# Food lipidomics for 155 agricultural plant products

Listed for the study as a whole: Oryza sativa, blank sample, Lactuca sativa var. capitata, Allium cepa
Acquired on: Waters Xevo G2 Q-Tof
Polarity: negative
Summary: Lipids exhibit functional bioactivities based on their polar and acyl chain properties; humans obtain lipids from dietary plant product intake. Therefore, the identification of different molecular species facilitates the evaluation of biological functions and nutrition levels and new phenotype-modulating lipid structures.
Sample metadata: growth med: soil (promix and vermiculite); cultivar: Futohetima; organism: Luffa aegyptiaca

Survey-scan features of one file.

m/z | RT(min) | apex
255.8252 | 1.81 | 4.9e2
883.4068 | 1.81 | 3.2e2
339.2013 | 1.81 | 2.7e2
671.4655 | 1.81 | 2.4e2
853.4869 | 1.83 | 3.3e2
320.7148 | 1.83 | 3.0e2
162.8436 | 1.83 | 2.4e2
724.4340 | 1.84 | 5.0e2
180.8408 | 1.84 | 4.4e2
324.7132 | 1.84 | 2.9e2
771.4307 | 1.84 | 2.5e2
144.9257 | 1.86 | 4.9e2
761.4070 | 1.86 | 3.7e2
322.7170 | 1.86 | 3.5e2
691.4387 | 1.86 | 2.2e2
787.4386 | 1.87 | 5.9e2
101.9354 | 1.87 | 2.5e2
838.4363 | 1.88 | 3.3e2
760.4078 | 1.88 | 5.0e2
297.8719 | 1.88 | 2.9e2
725.4464 | 1.88 | 2.2e2
611.3287 | 1.88 | 2.3e2
883.4222 | 1.89 | 3.4e2
722.4215 | 1.89 | 7.9e2
803.4310 | 1.89 | 7.9e2
854.4970 | 1.89 | 3.7e2
613.2348 | 1.90 | 2.0e2
740.4382 | 1.90 | 6.6e2
669.4523 | 1.90 | 6.0e2
824.4434 | 1.90 | 2.3e2
134.0370 | 1.90 | 2.1e2
758.4067 | 1.90 | 2.0e2
176.8419 | 1.91 | 7.7e2
777.4095 | 1.91 | 5.3e2
804.4316 | 1.91 | 4.5e2
703.4088 | 1.91 | 2.8e2
263.8846 | 1.92 | 3.0e2
225.7982 | 1.92 | 2.2e2
695.4368 | 1.92 | 2.7e2
540.3353 | 1.93 | 7.8e2
